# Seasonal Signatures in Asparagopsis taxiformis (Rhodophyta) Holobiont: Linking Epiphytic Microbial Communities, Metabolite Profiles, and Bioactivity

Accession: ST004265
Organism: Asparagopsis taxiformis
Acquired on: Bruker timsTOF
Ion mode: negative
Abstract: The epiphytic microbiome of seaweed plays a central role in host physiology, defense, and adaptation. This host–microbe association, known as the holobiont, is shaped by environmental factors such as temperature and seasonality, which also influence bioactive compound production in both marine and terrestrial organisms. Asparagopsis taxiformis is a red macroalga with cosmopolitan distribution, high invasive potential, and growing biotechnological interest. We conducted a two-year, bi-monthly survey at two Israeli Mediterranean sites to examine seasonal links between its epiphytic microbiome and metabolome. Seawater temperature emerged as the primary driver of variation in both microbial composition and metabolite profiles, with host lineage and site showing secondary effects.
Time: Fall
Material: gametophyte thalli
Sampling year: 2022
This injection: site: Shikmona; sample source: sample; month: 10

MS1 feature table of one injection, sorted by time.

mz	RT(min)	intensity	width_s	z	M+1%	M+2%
141.0172	0.45	5.0e5	7	1	5	-
160.8433	0.45	5.1e4	5	-	-	-
223.0205	0.45	4.8e4	7	-	-	-
177.8698	0.45	4.1e4	8	-	-	-
279.7783	0.45	3.6e4	8	-	-	-
274.8229	0.45	3.0e4	7	-	-	-
276.8208	0.45	2.9e4	7	-	-	-
162.8412	0.45	2.4e4	7	-	-	-
158.8453	0.45	2.3e4	7	-	-	-
179.8678	0.45	1.9e4	7	-	-	-
127.0019	0.45	1.7e4	5	-	-	-
378.7283	0.45	1.1e4	9	-	-	-
376.7303	0.45	6.1e3	9	-	-	-
253.0932	0.45	4.7e3	13	-	-	-
182.8252	0.48	1.1e6	7	-	-	-
180.8273	0.48	5.6e5	7	-	-	-
184.8231	0.48	5.1e5	7	-	-	-
160.9222	0.48	1.6e5	7	-	-	-
162.9202	0.48	1.5e5	7	-	-	-
490.5480	0.48	1.5e5	7	-	-	-
492.5461	0.48	1.4e5	5	-	-	-
163.8967	0.48	1.3e5	7	1	7	94
388.6398	0.48	8.9e4	7	-	-	-
488.5501	0.48	7.3e4	5	-	-	-
494.5440	0.48	6.4e4	5	-	-	-
386.6418	0.48	5.9e4	7	-	-	-
390.6378	0.48	5.6e4	7	-	-	-
204.8970	0.48	4.8e4	5	-	-	-
202.8990	0.48	4.5e4	5	-	-	-
282.7359	0.48	3.9e4	7	-	-	-
305.0238	0.48	3.4e4	7	-	-	-
110.9759	0.48	3.3e4	7	-	-	-
594.4545	0.48	3.3e4	5	-	-	-
138.8753	0.48	2.5e4	7	-	-	-
596.4525	0.48	2.4e4	5	-	-	-
592.4566	0.48	2.3e4	5	-	-	-
446.5982	0.48	1.9e4	5	-	-	-
136.8777	0.48	1.7e4	9	-	-	-
267.8033	0.48	1.6e4	5	-	-	-
146.9662	0.48	1.6e4	5	-	-	-
486.5519	0.48	1.5e4	5	-	-	-
199.9931	0.48	1.3e4	7	-	-	-
201.9911	0.48	1.2e4	7	-	-	-
222.9074	0.48	1.0e4	7	-	-	-
265.8054	0.48	9.5e3	5	-	-	-
428.6322	0.48	9.3e3	5	-	-	-
134.9251	0.48	9.1e3	9	-	-	-
220.9096	0.48	9.1e3	7	-	-	-
269.8013	0.48	8.5e3	5	-	-	-
132.9272	0.48	8.0e3	7	-	-	-
206.9103	0.48	7.8e3	5	-	-	-
204.9123	0.48	7.3e3	9	-	-	-
426.6363	0.48	7.1e3	7	-	-	-
430.6302	0.48	6.4e3	7	-	-	-
140.8729	0.48	5.8e3	5	-	-	-
172.8432	0.51	5.8e6	7	1	1	49
170.8452	0.51	2.9e6	7	1	1	-
218.8315	0.51	2.8e6	7	1	1	76
216.8332	0.51	1.2e6	7	1	2	-
126.9051	0.51	9.4e5	7	-	-	-
214.8353	0.51	6.2e5	7	-	-	-
262.8216	0.51	5.0e5	5	-	-	-
264.8195	0.51	4.9e5	5	1	2	92
128.8934	0.51	1.7e5	7	-	-	-
310.8079	0.51	1.0e5	5	-	-	-
318.7416	0.51	9.0e4	7	-	-	-
320.7397	0.51	8.9e4	7	-	-	-
190.8988	0.51	7.4e4	7	-	-	-
192.8969	0.51	7.2e4	7	-	-	-
366.7280	0.51	6.6e4	5	-	-	-
322.7376	0.51	4.0e4	5	-	-	-
130.8907	0.51	3.9e4	5	-	-	-
364.7300	0.51	3.7e4	5	-	-	-
368.7263	0.51	3.6e4	5	-	-	-
146.9493	0.51	3.3e4	7	-	-	-
316.7439	0.51	3.1e4	5	-	-	-
118.9124	0.51	2.8e4	9	-	-	-
120.9103	0.51	2.6e4	11	-	-	-
228.8136	0.51	2.6e4	10	-	-	-
211.0284	0.51	2.4e4	5	-	-	-
230.8114	0.51	2.3e4	5	-	-	-
250.8852	0.51	1.7e4	7	-	-	-
326.8341	0.51	1.7e4	5	-	-	-
422.6479	0.51	1.6e4	5	-	-	-
406.7608	0.51	1.3e4	7	-	-	-
268.8283	0.51	1.3e4	7	-	-	-
346.7400	0.51	1.3e4	9	-	-	-
350.7524	0.51	1.3e4	7	-	-	-
257.0308	0.51	1.2e4	7	-	-	-
208.9089	0.51	1.2e4	7	-	-	-
346.7749	0.51	1.2e4	5	-	-	-
298.8370	0.51	1.1e4	7	-	-	-
300.8345	0.51	1.0e4	5	-	-	-
148.9463	0.51	1.0e4	5	-	-	-
162.9035	0.51	1.0e4	5	-	-	-
348.7365	0.51	1.0e4	15	-	-	-
112.9857	0.51	9.7e3	10	-	-	-
118.9542	0.51	9.6e3	5	-	-	-
298.9417	0.51	9.1e3	7	-	-	-
238.8852	0.51	9.0e3	5	-	-	-
